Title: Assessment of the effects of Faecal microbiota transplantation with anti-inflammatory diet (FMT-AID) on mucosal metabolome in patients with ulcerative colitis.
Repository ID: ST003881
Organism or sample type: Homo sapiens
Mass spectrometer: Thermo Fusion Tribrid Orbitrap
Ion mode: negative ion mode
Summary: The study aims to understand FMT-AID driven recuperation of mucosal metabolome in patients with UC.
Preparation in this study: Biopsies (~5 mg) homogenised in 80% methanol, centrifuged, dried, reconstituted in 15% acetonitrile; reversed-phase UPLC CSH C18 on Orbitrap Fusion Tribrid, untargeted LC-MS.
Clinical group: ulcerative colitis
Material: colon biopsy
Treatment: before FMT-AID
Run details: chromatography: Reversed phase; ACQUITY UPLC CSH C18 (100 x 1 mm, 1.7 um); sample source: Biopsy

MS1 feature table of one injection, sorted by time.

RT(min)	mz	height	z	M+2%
11.69	508.3191	1.0e4	-	-
11.69	598.3082	1.0e4	-	-
11.69	298.2470	1.0e4	-	-
11.69	171.1025	9.3e3	-	-
11.69	304.2364	9.1e3	-	-
11.72	530.2867	8.7e4	1	-
11.72	467.2777	5.5e4	1	-
11.72	295.1375	1.7e4	-	-
11.72	369.1742	1.7e4	-	-
11.72	562.2245	1.6e4	-	-
11.72	441.1267	1.4e4	-	-
11.72	410.2218	1.3e4	-	-
11.72	401.2463	1.1e4	-	-
11.72	472.2458	1.1e4	-	-
11.75	379.1562	5.2e4	-	-
11.75	592.2573	3.5e4	-	-
11.75	392.2081	2.7e4	-	-
11.75	353.1794	2.5e4	-	-
11.75	494.3254	1.6e4	-	-
11.75	174.9602	1.4e4	-	-
11.75	455.1425	1.4e4	-	-
11.75	549.2881	1.4e4	-	-
11.75	660.2447	1.3e4	-	-
11.75	159.9792	1.1e4	-	-
11.78	117.9189	7.5e4	-	-
11.78	492.3097	4.0e4	-	-
11.78	353.1426	3.1e4	-	-
11.78	527.3053	2.2e4	-	-
11.78	572.2920	2.1e4	-	-
11.78	548.2973	2.0e4	-	-
11.78	100.9223	2.0e4	-	-
11.78	333.1355	1.9e4	-	-
11.78	620.2926	1.6e4	-	-
11.78	394.1754	1.5e4	-	-
11.78	325.1483	1.0e4	-	-
11.78	521.2950	9.5e3	-	-
11.78	183.0299	9.4e3	-	-
11.81	194.9243	8.2e4	-	-
11.81	102.9318	7.5e4	-	-
11.81	243.9470	3.2e4	-	-
